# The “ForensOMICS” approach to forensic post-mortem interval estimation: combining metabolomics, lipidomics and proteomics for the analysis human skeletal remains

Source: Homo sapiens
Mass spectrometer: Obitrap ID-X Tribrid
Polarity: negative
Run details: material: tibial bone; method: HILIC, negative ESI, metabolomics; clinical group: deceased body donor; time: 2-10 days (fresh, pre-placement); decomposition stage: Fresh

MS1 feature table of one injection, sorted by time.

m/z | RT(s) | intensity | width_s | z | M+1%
747.427 | 488 | 3.9e4 | 35 | - | -
635.534 | 489 | 7.6e4 | 5 | - | -
491.399 | 489 | 3.2e4 | 2 | - | -
574.847 | 489 | 3.0e4 | 32 | - | -
646.853 | 489 | 4.7e4 | 31 | - | -
630.444 | 489 | 3.1e4 | 5 | - | -
576.861 | 490 | 7.6e4 | 48 | - | -
708.824 | 490 | 4.2e4 | 11 | - | -
706.596 | 490 | 4.0e4 | 7 | - | -
632.442 | 490 | 3.4e4 | 4 | - | -
776.811 | 490 | 3.0e4 | 29 | - | -
664.510 | 491 | 1.6e5 | 5 | 1 | 42
439.281 | 491 | 8.5e4 | 21 | - | -
510.879 | 491 | 8.0e4 | 13 | - | -
636.537 | 491 | 3.5e4 | 6 | - | -
992.652 | 491 | 3.2e4 | 7 | - | -
588.895 | 491 | 1.1e5 | 47 | - | -
442.892 | 491 | 9.4e4 | 48 | - | -
644.848 | 491 | 8.1e4 | 14 | - | -
720.407 | 491 | 8.0e4 | 36 | - | -
436.875 | 491 | 7.5e4 | 48 | - | -
844.412 | 491 | 6.2e4 | 15 | 1 | 60
626.533 | 491 | 6.1e4 | 5 | 1 | 53
797.397 | 491 | 5.9e4 | 17 | - | -
605.334 | 491 | 5.0e4 | 19 | - | -
606.322 | 491 | 4.7e4 | 51 | 1 | 51
791.625 | 491 | 4.4e4 | 5 | 1 | 60
886.459 | 491 | 4.3e4 | 15 | 1 | 67
773.376 | 491 | 4.3e4 | 17 | - | -
616.505 | 491 | 4.2e4 | 5 | 1 | 48
878.552 | 491 | 3.6e4 | 16 | - | -
594.835 | 491 | 3.1e4 | 9 | - | -
394.261 | 492 | 1.2e5 | 33 | - | -
962.675 | 492 | 1.1e5 | 5 | 1 | 48
509.350 | 492 | 7.6e4 | 21 | 1 | 29
698.500 | 492 | 6.8e4 | 4 | - | -
582.878 | 492 | 1.6e5 | 47 | - | -
483.326 | 492 | 1.3e5 | 35 | - | -
504.862 | 492 | 7.8e4 | 32 | - | -
652.509 | 492 | 4.1e4 | 6 | - | -
